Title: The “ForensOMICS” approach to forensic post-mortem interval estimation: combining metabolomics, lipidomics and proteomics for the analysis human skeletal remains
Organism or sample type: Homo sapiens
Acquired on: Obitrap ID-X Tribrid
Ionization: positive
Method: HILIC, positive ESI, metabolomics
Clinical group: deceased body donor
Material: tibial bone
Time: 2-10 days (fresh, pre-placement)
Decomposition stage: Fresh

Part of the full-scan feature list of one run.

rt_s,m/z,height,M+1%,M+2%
155,298.200,2.0e5,-,-
155,312.201,1.8e5,-,-
155,457.301,8.9e4,-,-
155,675.438,6.8e4,-,-
155,327.380,6.7e4,-,-
155,815.075,6.4e4,-,-
155,661.998,2.4e5,-,-
155,356.181,2.0e5,-,-
155,703.024,1.8e5,-,-
155,253.164,1.4e5,-,-
155,370.233,1.4e5,-,-
156,501.014,4.0e5,-,-
156,197.091,3.3e5,-,-
156,257.149,3.2e5,-,-
156,342.165,2.6e5,-,-
156,137.070,2.3e5,-,-
156,386.238,1.7e5,-,-
156,443.285,1.6e5,-,-
156,430.264,1.4e5,-,-
156,168.101,1.4e5,-,-
156,342.212,1.1e5,-,-
156,399.223,1.1e5,-,-
156,297.154,1.1e5,-,-
156,294.144,7.5e4,-,-
156,430.279,7.2e4,-,-
156,270.144,4.0e5,-,-
156,293.160,3.7e5,-,-
156,269.149,3.6e5,-,-
156,268.128,3.6e5,-,-
156,429.270,3.5e5,-,-
156,239.138,3.5e5,-,-
156,356.217,3.4e5,-,-
156,312.154,3.2e5,-,-
156,116.070,3.1e5,-,-
156,293.210,3.1e5,-,-
156,385.207,3.1e5,-,-
156,231.097,3.1e5,-,-
156,514.009,3.0e5,-,-
156,404.263,3.0e5,-,-
156,500.307,2.9e5,-,-
